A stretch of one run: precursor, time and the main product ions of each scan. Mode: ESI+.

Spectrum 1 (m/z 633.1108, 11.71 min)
130.131 8
158.920 37
175.051 7
185.062 7
221.080 9
223.005 7
226.888 47
250.182 9
278.105 8
280.118 8
283.198 8
294.854 8
296.225 8
315.098 9
331.090 11
362.824 100
363.871 9
403.174 8
407.199 8
430.793 66
430.841 9
431.025 8
457.263 7
498.759 24
561.252 9
566.720 9
569.152 11
569.933 7
618.442 24
619.444 17
629.290 10
630.283 13
630.328 10
631.086 10
631.305 13
631.360 15

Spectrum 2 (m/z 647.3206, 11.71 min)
161.994 6
175.910 7
180.129 6
207.044 6
226.886 10
235.066 32
236.070 18
249.075 22
250.077 5
263.089 100
264.091 26
265.092 5
266.204 8
292.117 5
303.187 6
304.192 8
319.134 29
320.138 11
321.148 12
322.146 9
352.085 6
379.820 6
390.146 5
391.143 6
447.777 6
502.305 6
521.222 7
601.344 9
601.480 6
602.346 6
611.943 6
644.315 7
644.405 7
645.193 8
645.317 6
645.668 6

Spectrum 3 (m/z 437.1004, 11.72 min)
123.074 54
148.983 52
164.971 54
226.884 59
266.081 44
268.220 60
301.096 52
331.094 52
332.086 63
347.000 62
371.059 87
419.219 48
434.163 100
435.086 37
435.177 76

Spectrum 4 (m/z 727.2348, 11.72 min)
122.059 15
175.027 15
187.098 16
226.884 24
233.053 17
245.044 15
275.183 15
281.179 15
293.192 19
331.090 22
370.942 15
393.150 16
400.195 15
424.979 21
426.962 16
430.794 23
455.189 15
467.149 17
477.161 15
624.161 15
657.201 18
657.445 21
658.438 22
658.992 15
659.432 22
680.271 18
685.239 100
686.233 36
687.242 38
705.318 16
723.217 15
723.388 19
724.311 45
725.302 30
725.399 23
725.455 35

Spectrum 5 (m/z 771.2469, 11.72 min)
108.050 14
120.958 17
122.065 21
158.922 35
194.071 13
197.926 13
203.051 14
226.889 100
226.926 14
237.087 15
287.878 13
294.861 15
317.147 18
337.043 15
340.137 14
347.159 16
362.824 40
363.116 14
430.791 70
458.911 15
463.213 15
465.078 14
469.797 13
494.418 41
494.461 14
498.763 45
519.217 16
549.337 15
566.741 17
584.888 14
614.224 14
634.704 33
768.867 14
769.313 32
769.335 22
769.416 18

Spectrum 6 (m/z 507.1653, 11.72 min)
124.081 34
142.020 34
164.180 28
217.014 27
226.887 26
232.911 38
243.875 32
265.892 27
268.194 26
271.096 44
271.240 30
284.277 36
287.028 31
297.202 28
381.085 35
411.119 34
422.039 31
437.107 59
437.210 27
438.125 35
441.021 31
458.136 28
459.252 26
460.097 28
460.161 40
465.057 38
466.362 31
469.206 26
478.853 32
504.146 26
504.244 41
504.293 27
504.374 72
504.680 42
505.192 100
505.374 52

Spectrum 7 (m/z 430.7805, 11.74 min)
91.929 6
117.023 10
138.059 7
158.877 10
160.885 8
163.060 7
184.782 5
194.991 6
209.998 9
226.826 100
227.091 5
227.827 5
255.067 8
294.770 6
294.929 6
311.122 6
312.111 6
315.986 9
364.725 6
374.072 6
375.146 6
386.998 6
415.015 6
428.004 6
428.062 7
428.139 7
428.935 14
428.970 5
429.040 5
429.076 29

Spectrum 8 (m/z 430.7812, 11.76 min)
90.926 7
148.938 4
149.006 7
150.043 6
154.976 6
156.901 5
158.876 22
171.046 7
215.813 6
226.825 100
227.833 6
294.776 5
309.114 6
311.122 13
312.122 6
318.690 4
344.929 6
362.721 9
368.037 6
415.025 8
416.021 6
428.048 6
428.927 6
428.955 8
429.004 9
429.035 8
429.078 27
429.232 7

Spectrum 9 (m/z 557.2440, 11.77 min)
150.897 67
158.873 66
180.857 52
208.928 69
209.074 63
222.896 49
228.070 60
250.951 53
262.979 51
282.156 97
284.196 59
294.783 49
336.914 59
351.984 53
352.703 56
358.776 58
420.991 59
429.096 55
444.969 53
466.276 53
469.939 60
472.734 59
479.187 49
510.201 58
515.657 58
519.078 58
525.042 53
540.123 75
553.085 64
553.946 49
554.268 51
554.560 100
554.902 53
554.995 96
555.059 71
555.579 66

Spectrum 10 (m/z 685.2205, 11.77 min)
129.917 7
138.965 6
187.046 8
224.919 6
226.830 14
228.051 7
266.853 7
280.888 9
282.140 6
296.945 6
298.903 8
326.896 6
328.070 7
341.826 11
342.826 7
354.869 12
355.882 7
356.879 8
358.833 13
395.111 8
428.854 16
429.850 11
434.967 6
453.546 7
494.284 10
495.296 6
498.176 6
551.019 7
570.056 6
618.265 8
619.266 8
681.181 6
682.037 9
683.048 100
683.155 11
683.198 9

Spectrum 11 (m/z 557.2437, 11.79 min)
107.022 23
110.008 23
122.024 25
158.881 21
162.048 25
199.021 25
200.852 29
216.800 51
226.818 24
226.851 21
243.807 23
256.932 20
265.812 62
280.152 23
282.166 22
284.131 21
298.002 22
301.000 22
370.448 22
370.893 21
376.940 26
420.917 25
472.668 23
484.002 23
487.022 21
514.663 34
537.010 23
541.084 21
554.059 100
554.275 28
554.428 24
554.566 40
554.994 62
555.094 55
555.133 81
557.245 25

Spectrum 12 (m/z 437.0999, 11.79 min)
97.004 53
150.020 51
194.978 71
201.094 55
226.830 58
227.073 72
272.897 78
278.928 55
279.011 54
300.806 59
320.686 55
322.098 62
324.767 59
340.931 55
344.005 71
366.936 38
368.785 59
384.193 49
433.984 71
434.041 64
434.083 54
434.944 39
434.978 100
435.043 47

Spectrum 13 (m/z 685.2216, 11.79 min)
105.008 6
197.008 6
197.075 5
197.874 7
199.029 7
212.091 6
220.966 6
226.825 6
242.789 6
244.818 7
249.990 5
263.127 6
265.828 7
266.874 6
297.103 6
311.121 10
340.828 13
341.818 6
404.902 5
406.075 6
428.845 5
439.968 6
447.658 6
514.000 7
527.149 5
536.098 6
557.120 5
619.107 6
619.259 5
620.104 6
634.958 6
675.881 6
681.037 5
681.551 5
682.253 5
683.047 100

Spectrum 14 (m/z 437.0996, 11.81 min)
120.052 49
158.918 35
181.025 42
184.834 51
263.120 35
276.092 34
300.875 34
300.999 36
321.100 47
325.235 37
350.085 42
368.060 36
369.145 44
371.070 34
372.850 37
374.166 51
389.071 34
407.012 41
417.670 37
434.173 84
435.064 35
435.113 100
435.164 47
435.350 44

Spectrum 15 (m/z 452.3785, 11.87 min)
181.119 69
216.924 54
242.282 45
252.873 44
318.912 56
351.145 43
363.786 39
371.159 42
381.290 32
385.174 69
393.219 44
408.339 33
409.340 27
413.278 100
414.283 53
419.262 37
449.196 46
449.281 89
449.378 59
450.200 54
450.319 36

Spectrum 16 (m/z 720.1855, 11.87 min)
158.968 6
226.954 5
401.942 4
447.901 5
473.229 8
559.271 51
559.339 5
560.275 35
562.293 7
587.263 22
588.267 6
633.307 100
634.312 43
635.317 19
649.512 4
687.523 4
708.727 5
718.367 4
718.540 4
718.617 5

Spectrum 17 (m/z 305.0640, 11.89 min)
129.988 55
212.240 51
213.247 51
281.047 49
303.108 42
303.177 100
303.203 63

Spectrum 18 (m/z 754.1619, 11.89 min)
158.969 5
235.204 5
343.237 5
363.215 5
377.227 5
401.939 5
411.310 6
430.918 7
447.905 5
460.247 5
515.246 6
522.596 5
559.273 62
559.377 5
560.278 21
561.276 8
587.270 15
588.270 8
616.811 5
633.309 100
634.308 38
635.310 7
655.308 5
683.434 6
693.344 7
695.339 11
709.382 62
710.387 72
711.381 76
712.384 26
713.386 12
714.374 5
751.408 6
751.533 14
752.105 6
752.537 5

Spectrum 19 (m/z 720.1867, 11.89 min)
158.962 9
175.956 8
214.157 7
226.955 18
227.958 6
243.943 9
301.211 6
310.925 7
319.186 7
401.115 6
425.257 9
430.917 9
445.229 6
447.911 9
473.232 8
485.239 10
498.053 8
512.329 6
515.257 6
559.048 6
559.273 81
559.396 9
560.276 35
561.280 11
562.297 6
587.263 11
588.263 13
589.275 7
593.378 8
633.308 100
634.313 53
653.477 6
716.798 8
717.599 9
717.814 9
718.666 6

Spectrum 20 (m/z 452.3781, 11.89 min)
111.117 73
127.038 51
129.988 56
199.095 59
214.256 64
228.273 53
235.186 61
242.284 65
256.265 51
256.309 48
259.124 68
298.236 56
307.273 49
315.164 52
325.158 69
329.136 49
365.249 57
369.154 60
385.173 40
408.961 47
410.234 52
413.265 100
414.271 43
449.216 51
450.210 64

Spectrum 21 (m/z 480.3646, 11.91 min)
129.951 31
155.130 28
158.922 26
166.110 27
188.969 22
199.090 23
217.014 24
226.886 35
228.164 45
256.193 23
257.208 44
278.988 30
283.108 22
284.215 18
285.214 32
329.275 22
345.800 24
347.030 22
348.161 32
393.091 25
411.204 24
413.151 21
437.198 25
441.171 100
441.239 28
442.173 49
460.142 29
477.022 29
477.053 22
477.188 22
477.364 24
478.108 35
478.262 28
478.344 39
478.387 42

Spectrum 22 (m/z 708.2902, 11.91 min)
135.084 9
161.982 8
205.035 10
216.863 9
226.885 11
227.895 9
362.828 11
393.094 10
407.203 8
439.081 21
469.288 7
471.083 8
474.110 11
475.117 9
492.419 7
494.423 8
495.125 60
496.129 39
497.137 12
516.138 7
551.175 30
552.170 14
559.110 63
560.113 35
587.105 13
588.099 13
619.118 100
620.118 54
621.120 9
633.115 10
644.407 8
663.266 42
664.276 13
704.265 11
704.592 10
706.198 9

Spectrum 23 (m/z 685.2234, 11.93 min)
134.965 8
150.088 8
226.889 15
362.826 7
391.109 6
496.129 6
553.177 7
664.263 16
665.272 11
682.352 9
683.239 100
683.439 6

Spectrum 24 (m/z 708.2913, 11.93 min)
190.995 5
200.902 7
307.019 5
341.112 5
364.228 5
383.032 8
439.077 33
440.083 12
441.085 6
459.097 5
495.126 100
496.129 26
497.125 6
551.172 81
552.181 17
553.177 6
559.112 30
560.116 18
587.101 15
607.216 23
608.226 10
609.229 5
611.225 5
619.115 43
619.194 6
620.115 18
621.117 7
639.219 7
663.265 67
663.351 7
664.269 35
665.265 12
666.271 6
704.249 8
705.242 7
705.304 7

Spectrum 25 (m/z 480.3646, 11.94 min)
144.100 34
158.108 50
158.917 36
226.892 46
227.133 36
228.165 41
242.217 43
243.173 36
254.211 38
254.877 45
256.194 97
256.226 36
257.199 49
268.224 41
284.215 46
299.977 48
313.247 36
326.253 48
354.194 44
354.280 36
370.862 33
402.104 36
411.866 42
413.151 33
424.081 60
435.220 33
441.171 100
442.184 80
463.132 38
477.096 47
477.131 79
477.180 98
477.379 60
478.142 49
478.244 35
478.375 25

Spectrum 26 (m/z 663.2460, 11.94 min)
123.059 16
132.948 16
139.908 18
158.917 30
226.893 39
226.917 17
235.071 28
305.095 17
305.189 16
309.192 16
320.774 16
344.005 18
351.130 19
352.126 20
383.039 15
386.128 16
395.160 16
410.373 17
439.078 22
439.227 17
440.085 28
447.787 18
487.004 18
495.127 100
496.126 31
497.134 24
525.143 26
527.152 20
551.170 33
607.226 64
654.276 20
659.426 30
660.435 19
660.791 17
661.184 17
661.301 25

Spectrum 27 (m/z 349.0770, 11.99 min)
133.059 41
150.979 42
160.139 61
207.178 59
218.203 58
261.190 49
280.146 38
304.219 45
331.257 51
346.150 41
347.127 49
347.163 100
347.206 41
347.253 30

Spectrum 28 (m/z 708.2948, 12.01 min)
439.200 16
495.266 55
496.269 20
551.327 38
552.330 10
607.387 13
608.391 5
663.453 100
664.456 45
665.458 10

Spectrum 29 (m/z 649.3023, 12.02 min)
158.961 45
209.121 34
226.951 83
262.263 37
263.158 57
278.259 39
284.292 62
291.165 34
313.272 61
318.174 39
320.229 46
327.221 37
334.242 36
337.195 35
351.257 37
435.332 31
436.309 37
447.896 66
463.329 32
475.235 33
475.403 37
504.409 33
515.890 32
532.471 31
547.393 100
548.402 74
601.514 43
622.888 34
630.614 46
631.435 46
631.524 35
632.740 32
646.506 42
646.595 33
647.465 72
647.528 61

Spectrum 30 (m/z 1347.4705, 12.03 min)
685.430 100
686.434 48
687.437 13

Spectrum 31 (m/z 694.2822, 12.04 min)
107.970 10
110.083 9
183.096 9
200.954 8
206.124 11
226.950 14
243.050 9
266.943 8
308.116 9
311.286 11
334.251 8
336.927 8
372.336 8
422.895 8
439.194 39
440.196 10
463.348 9
482.536 10
495.264 100
496.264 15
525.287 15
551.326 46
552.328 22
554.344 10
557.060 10
599.347 11
607.377 17
607.486 11
608.390 13
622.428 9
663.451 29
664.446 24
684.704 8
690.783 9
691.504 11
692.442 9

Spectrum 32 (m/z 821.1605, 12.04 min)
121.078 6
145.104 5
150.130 5
156.068 6
157.084 8
158.102 7
158.158 5
160.111 7
161.108 4
162.130 7
163.132 5
164.143 14
272.081 4
277.107 8
375.198 4
485.798 9
486.807 5
492.801 5
499.311 4
529.346 4
630.522 4
632.512 5
633.413 4
649.498 6
670.861 5
685.431 100
686.433 63
687.437 19
688.449 7
695.247 4
709.486 5
726.446 7
755.450 8
803.757 5
819.491 5
819.591 5

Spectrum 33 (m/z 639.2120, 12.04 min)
158.966 41
160.076 42
201.951 45
204.143 45
226.955 38
227.953 42
228.953 42
250.247 49
264.273 44
265.974 49
287.157 57
291.201 38
362.913 39
363.929 60
432.925 45
435.804 40
437.342 39
447.896 39
452.211 39
469.205 38
481.347 56
503.487 69
504.934 44
569.309 100
570.319 58
571.572 41
572.329 39
608.379 42
618.609 44
620.612 81
635.475 55
635.674 42
636.432 55
636.520 45
636.572 54
637.354 39

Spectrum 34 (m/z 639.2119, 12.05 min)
158.922 3
163.044 4
186.031 4
211.106 3
226.885 7
232.910 5
250.174 3
257.053 3
264.193 3
265.886 3
287.063 3
301.088 3
347.101 3
362.818 9
363.815 6
366.274 3
368.181 3
383.138 3
384.218 4
401.823 3
404.429 3
404.818 3
436.848 3
469.089 3
500.754 4
506.984 4
520.367 3
555.147 3
569.144 13
596.798 3
597.276 5
635.246 3
635.289 3
636.265 3
637.185 7
639.217 100

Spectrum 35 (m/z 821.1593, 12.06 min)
156.095 7
157.039 8
158.050 6
158.916 12
160.068 7
162.082 17
163.075 7
164.054 6
175.986 7
191.950 6
195.050 7
226.882 14
227.887 5
283.079 6
331.040 5
396.055 6
430.788 7
438.305 8
447.778 7
497.362 6
549.825 6
683.255 8
685.230 100
685.290 6
686.238 71
686.441 6
687.239 18
687.309 6
688.234 7
755.608 6
757.227 6
817.272 9
817.343 6
818.271 7
819.224 6
819.296 9

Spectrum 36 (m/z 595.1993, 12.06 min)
107.936 10
137.019 9
139.029 7
140.039 9
226.885 8
227.020 9
231.046 7
252.798 7
254.208 16
268.887 7
294.855 10
312.206 7
317.115 9
320.775 16
337.036 7
346.893 10
362.806 10
388.732 8
428.138 7
456.699 7
464.370 7
469.094 13
492.407 9
515.753 7
520.431 7
525.132 19
525.171 9
526.136 8
538.450 7
551.113 7
564.681 11
592.447 8
593.180 7
593.287 13
593.365 7
595.205 100

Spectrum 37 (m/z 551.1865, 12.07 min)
147.040 7
164.883 7
171.051 7
186.039 9
215.033 10
227.062 7
243.876 9
254.206 14
255.223 7
265.879 8
271.221 8
282.231 7
283.236 9
286.224 6
298.257 8
299.254 7
310.225 6
349.074 7
399.101 7
464.372 9
465.120 6
479.144 8
481.133 18
482.124 13
492.399 8
503.097 7
506.164 8
519.165 9
548.184 10
548.224 7
548.301 10
548.687 8
549.083 6
549.189 14
549.422 10
551.189 100

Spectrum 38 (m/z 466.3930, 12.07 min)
129.949 5
156.092 6
159.919 5
178.045 5
210.878 5
226.884 7
243.862 4
245.033 5
260.172 7
265.883 9
305.193 5
347.130 8
377.087 5
397.057 5
399.209 6
463.038 4
463.093 5
463.162 16
464.090 4
464.138 6
464.170 13
466.397 100

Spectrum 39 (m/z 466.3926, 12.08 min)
137.048 37
148.935 27
155.077 37
172.976 29
210.095 26
226.819 36
228.097 32
242.134 68
243.794 32
257.083 48
265.805 75
270.167 26
277.017 30
342.070 27
384.944 27
401.058 29
418.991 32
427.018 32
463.025 100
463.500 70
464.038 51
464.238 23

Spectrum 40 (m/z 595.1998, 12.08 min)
155.059 50
158.870 58
169.991 47
184.782 84
185.790 46
191.035 41
198.980 42
207.981 39
226.814 38
242.979 42
253.843 57
254.136 43
268.140 46
282.149 73
296.157 47
304.941 47
320.667 42
321.062 49
353.055 45
428.969 47
430.680 43
466.938 39
477.130 49
483.250 45
508.979 49
524.973 100
525.976 49
527.076 47
547.279 44
556.110 54
591.063 45
592.108 41
592.286 40
592.515 47
593.014 85
593.096 69

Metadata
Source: Cyanobacteria
Acquired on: maXis
Preparation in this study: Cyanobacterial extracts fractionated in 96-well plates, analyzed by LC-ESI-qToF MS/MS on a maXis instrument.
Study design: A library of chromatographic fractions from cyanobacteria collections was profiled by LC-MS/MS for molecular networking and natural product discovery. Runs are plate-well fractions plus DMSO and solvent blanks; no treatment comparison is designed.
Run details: method: LC-ESI-qToF MS/MS, maXis
Project: Cyanobacteria
